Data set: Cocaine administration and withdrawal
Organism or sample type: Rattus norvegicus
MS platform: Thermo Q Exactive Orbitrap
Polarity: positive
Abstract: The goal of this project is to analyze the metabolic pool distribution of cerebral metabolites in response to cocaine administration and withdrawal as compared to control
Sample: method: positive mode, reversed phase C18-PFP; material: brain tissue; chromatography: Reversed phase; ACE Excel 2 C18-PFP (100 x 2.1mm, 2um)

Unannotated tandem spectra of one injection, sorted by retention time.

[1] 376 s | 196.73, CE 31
mz = 137.18, 151.07, 153.00, 154.08, 163.93, 164.98, 166.89, 169.12, 177.99, 179.05
Rel. Int. = 6, 4, 11, 7, 100, 13, 23, 5, 26, 24

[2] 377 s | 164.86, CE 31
mz = 132.02, 133.00, 133.96
Rel. Int. = 12, 100, 6

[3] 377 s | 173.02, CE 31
mz = 140.06, 140.97
Rel. Int. = 10, 100

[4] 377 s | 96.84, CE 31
mz = 54.98, 67.96, 69.19, 79.11, 90.18
Rel. Int. = 14, 22, 47, 100, 6

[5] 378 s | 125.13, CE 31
mz = 93.02, 107.03, 124.99
Rel. Int. = 12, 100, 10

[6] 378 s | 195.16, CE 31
mz = 150.13, 151.09, 152.10, 154.06, 161.98, 163.02, 164.05, 164.97, 165.98, 167.08, 168.17, 176.15, 177.09, 178.06
Rel. Int. = 54, 67, 39, 33, 54, 32, 71, 69, 100, 31, 34, 53, 53, 77

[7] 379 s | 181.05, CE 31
mz = 133.11, 134.13, 135.21, 148.95, 162.05, 163.13
Rel. Int. = 49, 78, 18, 100, 5, 6

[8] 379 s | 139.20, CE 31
mz = 106.99, 121.09, 125.06, 138.99
Rel. Int. = 54, 100, 11, 12

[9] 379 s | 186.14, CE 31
mz = 110.16, 126.18, 139.20, 141.03, 143.07, 153.15, 153.94, 154.95, 157.01, 158.00, 167.06, 168.09, 169.01, 170.00
Rel. Int. = 96, 23, 22, 16, 25, 16, 67, 10, 21, 11, 100, 52, 75, 15

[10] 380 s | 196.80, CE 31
mz = 164.08
Rel. Int. = 100

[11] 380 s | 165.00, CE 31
mz = 117.99, 132.00, 132.99, 133.97
Rel. Int. = 12, 51, 100, 30

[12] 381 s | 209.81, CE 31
mz = 139.03, 162.97, 164.03, 166.14, 167.05, 176.90, 177.93, 178.99, 179.90, 181.11, 181.98, 191.05, 192.02
Rel. Int. = 20, 11, 8, 4, 17, 19, 100, 7, 14, 6, 8, 12, 13

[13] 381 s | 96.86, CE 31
mz = 55.06, 67.32, 69.18, 79.10, 97.10
Rel. Int. = 31, 5, 95, 100, 12

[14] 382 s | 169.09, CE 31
mz = 107.12, 109.20, 123.13, 132.06, 136.31, 136.99, 140.09, 141.13, 150.28, 151.09, 152.08
Rel. Int. = 8, 5, 18, 6, 8, 74, 6, 36, 28, 100, 6

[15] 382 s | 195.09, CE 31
mz = 135.24, 149.99, 151.03, 152.14, 161.90, 162.99, 164.02, 165.02, 166.05, 167.21, 176.03, 177.08, 177.99, 179.82
Rel. Int. = 7, 7, 13, 12, 100, 10, 6, 10, 12, 9, 15, 20, 12, 6

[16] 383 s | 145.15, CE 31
mz = 85.18, 99.07, 101.04, 102.03, 127.01
Rel. Int. = 25, 23, 5, 5, 100

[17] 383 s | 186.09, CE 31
mz = 110.17, 123.02, 126.17, 139.11, 140.29, 143.09, 153.26, 154.02, 157.07, 158.05, 167.04, 168.09, 168.99, 170.05
Rel. Int. = 59, 8, 12, 14, 10, 14, 18, 100, 16, 8, 78, 25, 44, 19

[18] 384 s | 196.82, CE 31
mz = 164.08
Rel. Int. = 100

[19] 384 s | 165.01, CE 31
mz = 117.98, 131.98, 132.99, 133.99
Rel. Int. = 14, 58, 100, 33

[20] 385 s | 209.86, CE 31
mz = 139.06, 162.97, 164.01, 167.10, 177.85, 179.95, 182.05, 192.05
Rel. Int. = 6, 7, 6, 6, 100, 4, 4, 4

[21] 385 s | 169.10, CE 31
mz = 107.15, 123.17, 136.99, 140.11, 141.18, 150.33, 151.11, 152.12
Rel. Int. = 7, 17, 51, 4, 31, 22, 100, 5

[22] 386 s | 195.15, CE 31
mz = 133.12, 149.10, 150.20, 151.06, 152.09, 161.91, 162.94, 163.98, 165.11, 166.06, 167.13, 176.13, 177.06, 178.04
Rel. Int. = 9, 9, 11, 21, 12, 100, 31, 15, 13, 16, 10, 16, 30, 15

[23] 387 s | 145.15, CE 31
mz = 85.10, 99.08, 100.99, 102.07, 127.02
Rel. Int. = 19, 26, 5, 5, 100

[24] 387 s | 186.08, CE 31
mz = 110.10, 123.20, 126.08, 139.16, 140.13, 141.06, 143.09, 149.10, 154.03, 157.06, 167.06, 168.18, 169.01, 170.08
Rel. Int. = 73, 15, 12, 17, 14, 13, 15, 11, 31, 25, 100, 48, 92, 39

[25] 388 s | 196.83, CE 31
mz = 164.06
Rel. Int. = 100

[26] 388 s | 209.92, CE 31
mz = 163.02, 164.06, 177.90
Rel. Int. = 5, 6, 100

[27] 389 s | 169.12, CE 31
mz = 107.22, 109.23, 123.21, 136.97, 141.11, 150.21, 151.09, 152.08
Rel. Int. = 8, 4, 15, 37, 26, 13, 100, 4

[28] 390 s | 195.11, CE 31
mz = 148.07, 149.04, 151.03, 152.07, 161.93, 162.98, 164.09, 165.99, 167.13, 176.23, 177.06, 178.07, 179.99
Rel. Int. = 4, 7, 9, 5, 100, 28, 5, 6, 9, 10, 17, 4, 5

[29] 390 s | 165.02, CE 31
mz = 118.07, 131.97, 132.99, 133.94
Rel. Int. = 13, 54, 100, 33

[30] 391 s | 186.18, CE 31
mz = 110.05, 123.22, 126.13, 139.13, 140.08, 140.99, 143.02, 151.07, 153.97, 157.10, 167.08, 168.24, 169.04, 170.12
Rel. Int. = 55, 19, 8, 16, 9, 12, 16, 13, 15, 16, 74, 42, 100, 44

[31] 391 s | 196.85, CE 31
mz = 164.09
Rel. Int. = 100

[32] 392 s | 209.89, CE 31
mz = 163.05, 164.00, 177.88
Rel. Int. = 4, 7, 100

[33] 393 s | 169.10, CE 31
mz = 107.10, 123.14, 136.96, 141.10, 150.33, 151.10, 152.08
Rel. Int. = 7, 16, 26, 33, 18, 100, 5

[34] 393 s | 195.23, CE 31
mz = 135.15, 148.10, 149.05, 151.05, 152.09, 161.91, 162.99, 163.96, 165.01, 166.11, 167.03, 176.17, 177.07, 178.16
Rel. Int. = 11, 13, 20, 36, 17, 28, 100, 55, 13, 14, 28, 25, 56, 29

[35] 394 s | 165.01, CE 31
mz = 118.01, 131.98, 133.00, 133.96, 149.93
Rel. Int. = 17, 70, 100, 40, 4

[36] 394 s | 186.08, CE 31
mz = 110.09, 111.17, 123.07, 139.12, 140.17, 141.08, 143.00, 151.05, 153.12, 157.02, 167.04, 168.16, 169.05, 170.09
Rel. Int. = 58, 9, 16, 17, 9, 9, 11, 10, 9, 22, 100, 43, 80, 26

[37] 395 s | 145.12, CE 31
mz = 85.14, 99.11, 127.04
Rel. Int. = 16, 27, 100

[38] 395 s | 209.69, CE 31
mz = 139.08, 163.00, 163.97, 167.10, 177.87, 191.00
Rel. Int. = 6, 12, 7, 5, 100, 4

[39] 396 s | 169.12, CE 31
mz = 107.20, 109.10, 123.12, 136.96, 140.30, 141.19, 150.30, 151.12, 152.15
Rel. Int. = 8, 5, 18, 23, 5, 34, 21, 100, 4

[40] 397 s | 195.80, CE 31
mz = 163.99
Rel. Int. = 100

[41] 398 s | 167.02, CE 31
mz = 120.14, 121.12, 123.07, 125.19, 134.13, 134.97, 138.11, 139.08, 148.16, 149.07, 152.95
Rel. Int. = 20, 18, 6, 5, 10, 100, 7, 9, 6, 30, 5

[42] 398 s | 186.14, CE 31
mz = 110.10, 123.22, 126.20, 139.18, 140.19, 143.09, 149.14, 151.08, 154.09, 157.18, 167.08, 168.28, 169.06, 170.01
Rel. Int. = 65, 20, 8, 20, 11, 12, 9, 11, 7, 22, 100, 56, 95, 38

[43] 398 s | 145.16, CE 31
mz = 85.13, 98.32, 99.08, 101.98, 126.99
Rel. Int. = 16, 4, 27, 5, 100

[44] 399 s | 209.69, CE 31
mz = 139.09, 163.07, 164.07, 167.08, 177.88
Rel. Int. = 4, 12, 6, 6, 100

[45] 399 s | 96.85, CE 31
mz = 55.14, 69.17, 79.08
Rel. Int. = 9, 21, 100

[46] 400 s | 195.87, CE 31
mz = 164.07
Rel. Int. = 100

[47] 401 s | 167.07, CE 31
mz = 107.16, 120.11, 121.21, 123.06, 125.14, 134.04, 134.97, 138.12, 139.16, 148.08, 149.02, 150.13, 152.95
Rel. Int. = 7, 24, 26, 8, 6, 6, 100, 9, 16, 7, 40, 4, 5

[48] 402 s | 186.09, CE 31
mz = 110.10, 120.04, 123.10, 139.10, 143.14, 149.12, 151.14, 153.05, 154.06, 157.12, 167.08, 168.22, 169.05, 170.00
Rel. Int. = 55, 8, 21, 20, 11, 9, 13, 10, 7, 18, 93, 46, 100, 49

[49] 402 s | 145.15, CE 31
mz = 85.11, 99.10, 127.00
Rel. Int. = 18, 25, 100

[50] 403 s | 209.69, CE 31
mz = 139.06, 163.07, 163.98, 167.09, 177.88
Rel. Int. = 5, 12, 7, 5, 100

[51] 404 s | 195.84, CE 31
mz = 163.94
Rel. Int. = 100

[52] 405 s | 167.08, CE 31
mz = 105.05, 107.04, 120.05, 121.18, 122.93, 124.08, 125.12, 134.00, 134.98, 138.11, 139.13, 148.13, 149.06, 150.12
Rel. Int. = 8, 9, 48, 53, 14, 7, 9, 11, 100, 17, 23, 12, 74, 10

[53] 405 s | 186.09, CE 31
mz = 110.10, 120.02, 123.24, 139.19, 140.16, 143.09, 149.23, 151.17, 153.06, 157.07, 167.04, 168.34, 169.06, 170.01
Rel. Int. = 41, 7, 25, 17, 7, 12, 7, 12, 7, 16, 77, 44, 100, 60

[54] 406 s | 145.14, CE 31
mz = 85.18, 99.08, 101.99, 126.99
Rel. Int. = 20, 25, 4, 100

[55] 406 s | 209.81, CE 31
mz = 139.06, 163.06, 164.02, 177.93
Rel. Int. = 4, 6, 6, 100

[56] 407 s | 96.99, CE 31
mz = 55.16, 69.06, 79.01, 96.99
Rel. Int. = 7, 10, 100, 6

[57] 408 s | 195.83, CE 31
mz = 163.98, 178.04
Rel. Int. = 100, 4

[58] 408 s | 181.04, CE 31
mz = 133.14, 134.16, 135.08, 148.98, 152.05, 153.14, 162.10, 163.07
Rel. Int. = 55, 100, 27, 91, 9, 5, 12, 24

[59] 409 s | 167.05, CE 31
mz = 107.19, 120.12, 121.07, 123.08, 124.11, 125.18, 133.99, 135.05, 136.05, 138.16, 139.14, 148.05, 149.07, 150.07
Rel. Int. = 12, 59, 57, 17, 7, 16, 12, 75, 6, 19, 32, 15, 100, 9

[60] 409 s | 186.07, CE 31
mz = 110.10, 120.09, 123.21, 139.12, 140.07, 143.01, 151.18, 153.01, 157.09, 158.15, 167.09, 168.19, 169.03, 170.00
Rel. Int. = 52, 8, 23, 20, 8, 14, 12, 8, 19, 9, 98, 53, 100, 60

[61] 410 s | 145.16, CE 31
mz = 85.13, 99.07, 101.97, 127.01
Rel. Int. = 22, 26, 6, 100

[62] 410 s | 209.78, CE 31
mz = 139.12, 163.01, 164.00, 167.08, 177.90
Rel. Int. = 6, 12, 8, 5, 100

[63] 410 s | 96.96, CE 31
mz = 55.07, 69.09, 79.07
Rel. Int. = 4, 7, 100

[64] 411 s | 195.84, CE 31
mz = 163.17, 163.98, 177.05, 178.00
Rel. Int. = 8, 100, 6, 7

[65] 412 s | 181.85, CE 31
mz = 133.16, 134.15, 135.13, 136.10, 149.00, 153.06, 154.06, 163.10, 164.06
Rel. Int. = 47, 100, 39, 5, 32, 4, 4, 12, 14

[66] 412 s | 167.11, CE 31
mz = 105.04, 107.17, 120.04, 121.11, 123.14, 124.30, 125.14, 133.90, 134.95, 138.11, 139.07, 148.22, 149.05, 150.19
Rel. Int. = 8, 15, 72, 75, 23, 8, 13, 7, 44, 17, 49, 25, 100, 19

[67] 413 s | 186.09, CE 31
mz = 95.12, 110.09, 120.08, 123.22, 139.13, 143.07, 149.18, 150.58, 151.24, 157.05, 167.07, 168.22, 169.04, 170.10
Rel. Int. = 7, 35, 9, 20, 15, 11, 7, 7, 10, 17, 73, 38, 100, 64

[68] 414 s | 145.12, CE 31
mz = 85.14, 99.08, 101.97, 127.01
Rel. Int. = 20, 24, 7, 100

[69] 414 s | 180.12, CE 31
mz = 132.23, 133.09, 134.11, 135.09, 146.92, 147.99, 150.95, 152.05, 161.17, 162.01, 163.05
Rel. Int. = 9, 100, 93, 25, 12, 6, 96, 26, 18, 49, 89

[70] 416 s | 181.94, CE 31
mz = 133.16, 134.14, 135.13, 136.10, 149.06, 154.19, 162.03, 163.28, 164.04
Rel. Int. = 46, 100, 41, 6, 14, 6, 4, 15, 22

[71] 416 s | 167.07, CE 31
mz = 105.14, 107.12, 109.20, 120.09, 121.09, 123.09, 124.22, 125.16, 135.03, 138.10, 139.07, 148.01, 149.04, 150.17
Rel. Int. = 9, 13, 10, 72, 76, 23, 9, 14, 19, 18, 44, 15, 100, 13

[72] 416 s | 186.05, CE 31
mz = 95.12, 104.13, 110.08, 120.13, 123.13, 139.11, 142.97, 149.19, 151.07, 157.05, 167.13, 168.26, 169.03, 170.11
Rel. Int. = 7, 8, 45, 8, 26, 21, 13, 9, 14, 19, 90, 48, 100, 73

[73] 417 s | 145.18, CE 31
mz = 85.13, 99.10, 101.99, 127.02
Rel. Int. = 17, 25, 8, 100

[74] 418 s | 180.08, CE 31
mz = 123.16, 132.21, 133.11, 134.12, 135.19, 147.01, 147.98, 148.95, 149.97, 151.00, 152.05, 161.00, 162.01, 163.05
Rel. Int. = 5, 12, 95, 79, 21, 15, 5, 5, 6, 90, 34, 22, 55, 100

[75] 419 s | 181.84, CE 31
mz = 133.17, 134.15, 135.10, 136.12, 149.05, 154.07, 163.20, 163.99
Rel. Int. = 48, 100, 43, 7, 10, 5, 15, 33

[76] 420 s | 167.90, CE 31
mz = 97.13, 105.10, 107.15, 109.15, 121.16, 122.18, 123.09, 125.08, 135.07, 139.01, 140.07, 149.14, 150.01, 151.02
Rel. Int. = 4, 8, 9, 4, 27, 11, 11, 10, 5, 23, 18, 50, 100, 15

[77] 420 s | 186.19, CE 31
mz = 95.10, 104.07, 110.08, 120.09, 123.19, 139.14, 140.12, 142.91, 151.21, 157.09, 167.06, 168.26, 169.05, 170.01
Rel. Int. = 5, 5, 26, 7, 24, 9, 5, 12, 12, 10, 43, 32, 100, 51

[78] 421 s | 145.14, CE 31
mz = 85.12, 99.11, 101.99, 126.25, 127.07
Rel. Int. = 22, 30, 11, 6, 100

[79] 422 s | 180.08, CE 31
mz = 105.10, 132.14, 133.12, 134.14, 135.10, 145.02, 147.03, 150.94, 152.12, 161.08, 161.97, 163.11
Rel. Int. = 5, 9, 76, 63, 18, 5, 12, 77, 21, 19, 68, 100

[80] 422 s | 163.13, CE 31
mz = 89.09, 101.12, 107.13, 117.08, 118.04, 119.04, 131.22, 132.00, 134.01, 135.06, 136.01, 144.11, 145.13, 145.96
Rel. Int. = 27, 7, 100, 15, 7, 15, 4, 25, 18, 8, 5, 6, 29, 50

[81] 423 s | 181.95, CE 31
mz = 133.15, 134.13, 135.13, 136.18, 154.08, 163.22, 163.97
Rel. Int. = 51, 100, 44, 8, 6, 16, 46

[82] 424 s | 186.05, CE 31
mz = 95.13, 104.10, 110.09, 120.09, 123.15, 139.12, 140.17, 142.94, 151.02, 157.11, 167.07, 168.25, 169.03, 170.03
Rel. Int. = 7, 7, 38, 8, 24, 19, 8, 14, 19, 16, 80, 45, 100, 69

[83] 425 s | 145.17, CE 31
mz = 85.07, 99.07, 101.97, 126.27, 127.07
Rel. Int. = 26, 26, 12, 6, 100

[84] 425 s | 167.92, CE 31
mz = 105.13, 107.13, 120.49, 121.20, 122.12, 123.14, 124.13, 125.21, 126.22, 139.06, 140.08, 149.12, 150.02, 151.09
Rel. Int. = 7, 12, 8, 32, 13, 20, 6, 15, 5, 33, 28, 71, 100, 20

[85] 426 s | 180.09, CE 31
mz = 105.05, 123.15, 132.11, 133.08, 134.13, 135.13, 145.10, 147.01, 148.01, 150.92, 152.13, 161.18, 162.01, 163.06
Rel. Int. = 6, 4, 7, 78, 73, 18, 4, 4, 4, 75, 25, 30, 72, 100

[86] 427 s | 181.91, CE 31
mz = 133.13, 134.12, 135.11, 136.11, 163.27, 163.96
Rel. Int. = 44, 100, 42, 6, 18, 54

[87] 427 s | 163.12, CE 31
mz = 89.13, 101.24, 107.05, 117.07, 119.00, 132.04, 133.99, 135.00, 135.95, 144.04, 145.04, 145.95
Rel. Int. = 32, 6, 100, 16, 14, 10, 8, 8, 5, 7, 26, 52

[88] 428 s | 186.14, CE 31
mz = 95.03, 104.16, 110.10, 120.12, 123.11, 139.12, 140.25, 143.05, 151.10, 157.09, 167.13, 168.30, 169.04, 170.03
Rel. Int. = 5, 7, 28, 6, 25, 12, 5, 12, 12, 12, 60, 37, 100, 59

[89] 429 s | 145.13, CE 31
mz = 85.11, 99.09, 102.04, 126.18, 127.06
Rel. Int. = 27, 28, 12, 5, 100

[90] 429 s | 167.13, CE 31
mz = 105.19, 107.13, 120.13, 121.19, 123.08, 124.12, 125.13, 131.24, 138.10, 139.09, 139.99, 148.09, 149.07, 150.04
Rel. Int. = 11, 20, 71, 74, 18, 9, 13, 8, 18, 51, 7, 17, 100, 14

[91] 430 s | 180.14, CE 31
mz = 122.98, 132.02, 133.09, 134.14, 135.17, 150.96, 152.05, 161.01, 161.98, 163.14
Rel. Int. = 6, 7, 69, 83, 23, 43, 19, 13, 72, 100
